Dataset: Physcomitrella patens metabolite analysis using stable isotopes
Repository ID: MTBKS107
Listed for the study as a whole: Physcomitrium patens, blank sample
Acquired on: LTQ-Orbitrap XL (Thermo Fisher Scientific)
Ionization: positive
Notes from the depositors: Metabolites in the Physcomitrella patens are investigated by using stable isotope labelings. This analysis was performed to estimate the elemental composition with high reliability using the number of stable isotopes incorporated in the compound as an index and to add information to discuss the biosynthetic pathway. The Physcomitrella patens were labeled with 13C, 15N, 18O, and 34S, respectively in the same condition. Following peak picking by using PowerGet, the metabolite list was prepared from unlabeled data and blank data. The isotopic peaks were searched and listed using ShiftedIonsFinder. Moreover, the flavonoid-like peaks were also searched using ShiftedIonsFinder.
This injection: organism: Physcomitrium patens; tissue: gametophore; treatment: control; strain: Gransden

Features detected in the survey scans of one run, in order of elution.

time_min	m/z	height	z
25.24	316.176	2.2e5	-
25.27	336.144	4.3e5	1
25.27	364.197	1.7e5	-
25.30	418.244	6.4e5	1
25.30	526.182	4.1e5	1
25.30	618.312	1.4e5	1
25.30	593.261	1.3e5	1
25.30	553.286	1.3e5	1
25.33	258.243	8.5e5	1
25.33	191.143	1.9e5	-
25.36	356.170	7.5e5	1
25.36	666.333	5.4e5	1
25.36	209.154	5.2e5	1
25.36	591.245	2.8e5	1
25.36	913.407	2.4e5	1
25.36	515.212	2.3e5	1
25.36	637.251	2.3e5	1
25.36	464.264	1.9e5	1
25.40	169.122	1.5e5	-
25.40	384.202	1.4e5	-
25.43	639.266	3.7e5	1
25.43	559.239	2.2e5	-
25.43	647.343	1.6e5	1
25.43	532.239	1.4e5	1
25.43	403.208	1.4e5	1
25.46	930.433	9.0e5	1
25.46	502.265	7.1e5	1
25.46	249.061	5.4e5	1
25.46	428.228	5.3e5	1
25.46	552.153	2.4e5	1
25.46	173.133	2.2e5	1
25.46	421.186	1.8e5	1
25.46	533.275	1.6e5	1
25.46	1206.305	1.4e5	-
25.46	495.163	1.3e5	1
25.49	287.055	2.8e5	1
25.52	466.280	1.6e5	1
25.55	633.256	7.5e5	1
25.55	604.333	2.9e5	1
25.55	500.234	2.7e5	1
25.55	483.207	1.7e5	-
25.55	285.221	1.3e5	1
25.58	1115.064	7.5e5	-
25.58	291.196	6.6e5	1
25.58	1115.665	2.8e5	-
25.58	607.240	2.2e5	1
25.58	233.154	2.0e5	-
25.58	521.238	1.9e5	1
25.58	571.312	1.4e5	1
25.58	1114.262	1.4e5	-
25.62	558.263	2.9e5	-
25.62	806.325	2.1e5	1
25.62	574.286	2.0e5	1
25.65	605.261	2.0e5	1
25.68	1114.663	6.9e5	-
25.68	409.207	1.5e5	1
25.72	457.171	8.1e5	1
25.72	492.208	7.1e5	1
25.72	1115.264	6.1e5	-
25.72	748.319	3.4e5	1
25.72	475.181	3.4e5	1
25.72	1118.263	2.6e5	-
25.72	301.249	2.4e5	1
25.72	227.128	2.1e5	-
25.72	487.218	1.9e5	1
25.72	1117.662	1.6e5	-
25.75	1114.863	7.4e5	1
25.75	1114.463	3.9e5	-
25.78	244.264	2.1e5	1
25.78	1118.463	2.0e5	-
25.78	258.134	1.5e5	-
25.78	388.160	1.4e5	-
25.78	455.155	1.4e5	-
25.81	400.233	1.9e5	1
25.81	710.302	1.3e5	1
25.84	193.159	4.5e5	1
25.84	736.375	4.0e5	1
25.84	211.169	3.2e5	1
25.84	175.148	3.0e5	1
25.84	625.343	1.5e5	1
25.84	513.142	1.4e5	-
25.87	587.287	2.5e5	1
25.87	280.238	1.9e5	1
25.87	496.218	1.6e5	-
25.91	322.165	3.6e5	1
25.91	748.283	2.8e5	1
25.91	639.266	2.4e5	1
25.91	548.270	2.0e5	1
25.94	529.228	4.5e5	1
25.94	653.246	2.4e5	1
25.94	474.234	2.0e5	-
25.94	546.255	1.7e5	1
25.94	513.197	1.3e5	1
25.98	1118.663	2.0e5	-
25.98	482.275	1.8e5	1
25.98	782.271	1.3e5	1
26.01	1118.063	2.5e5	-
26.01	260.149	2.4e5	1
26.01	418.244	1.9e5	1
26.01	431.191	1.9e5	1
26.01	466.228	1.6e5	1
26.04	476.213	5.1e5	1
26.04	478.229	1.4e5	-
26.11	473.166	4.7e5	1
26.11	490.192	4.0e5	1
26.11	291.195	2.5e5	1
26.11	509.259	2.1e5	1
26.11	584.307	1.8e5	1
26.11	455.155	1.7e5	1
26.11	225.112	1.5e5	-
26.14	556.275	6.4e5	1
26.14	532.275	2.4e5	1
26.14	211.169	1.8e5	-
26.18	515.249	7.3e5	1
26.18	394.223	6.4e5	1
26.18	457.207	4.8e5	1
26.18	356.170	3.4e5	-
26.18	609.256	3.3e5	1
26.18	605.261	2.6e5	1
26.18	1117.862	2.4e5	-
26.18	439.196	1.4e5	1
26.21	587.250	5.8e5	1
26.21	474.234	5.3e5	1
26.21	426.212	4.7e5	1
26.21	575.250	3.3e5	1
26.21	191.143	2.7e5	1
26.25	342.191	5.6e5	1
26.25	402.176	1.3e5	-
26.28	358.186	7.3e5	1
26.28	620.328	2.0e5	1
26.28	585.291	1.4e5	1
26.31	480.259	3.8e5	1
26.31	498.270	1.8e5	1
26.31	499.218	1.6e5	1
26.35	481.207	5.6e5	1
26.35	208.191	1.6e5	-
26.35	639.266	1.6e5	1
26.35	510.246	1.5e5	-
26.38	107.070	2.2e5	-
26.38	180.159	1.4e5	-
26.42	833.318	4.9e5	1
26.42	404.264	2.0e5	1
26.42	809.351	1.9e5	1
26.45	556.275	3.8e5	1
26.45	291.196	1.6e5	-
26.45	232.170	1.6e5	-
26.47	326.137	4.0e5	2
26.47	649.287	2.2e5	1
26.50	617.261	1.6e5	1
26.50	172.206	1.6e5	-
26.50	459.186	1.6e5	1
26.50	494.223	1.4e5	1
26.53	649.251	4.7e5	1
26.53	552.294	1.4e5	-
26.56	213.149	2.1e5	-
26.56	321.145	1.6e5	-
26.59	478.229	6.8e5	1
26.59	461.202	6.4e5	1
26.59	443.191	5.2e5	1
26.59	502.265	2.4e5	1
26.59	425.181	1.9e5	1
26.62	378.155	2.7e5	1
26.65	637.251	1.8e5	1
26.68	312.139	5.1e5	2
26.68	633.256	4.9e5	-
26.71	467.228	2.1e5	1
26.71	433.207	1.6e5	1
26.71	201.164	1.5e5	1
26.73	356.228	1.8e5	1
26.73	177.149	1.6e5	-
26.76	704.293	4.1e5	1
26.78	855.120	5.7e5	1
26.78	167.107	1.9e5	1
26.81	251.164	2.7e5	1
26.81	571.312	1.6e5	1
26.84	736.375	3.3e5	1
26.93	571.087	3.7e5	1
26.93	603.245	1.5e5	1
26.93	216.159	1.4e5	-
26.97	605.261	6.3e5	1
27.00	539.249	4.5e5	1
27.00	186.149	1.8e5	1
27.04	710.302	1.6e5	1
27.04	402.166	1.4e5	1
27.04	458.192	1.3e5	-
27.07	521.238	4.8e5	1
27.07	649.251	3.6e5	1
27.07	667.261	2.0e5	1
27.07	557.259	2.0e5	1
27.07	265.180	1.9e5	1
27.07	574.286	1.3e5	1
27.10	474.234	1.6e5	1
27.10	589.098	1.3e5	1
27.13	704.293	2.4e5	1
27.20	201.112	1.6e5	-
27.24	573.103	2.4e5	1
27.24	649.287	2.3e5	1
27.35	649.251	6.7e5	1
27.35	489.281	2.0e5	1
27.38	225.149	4.1e5	1
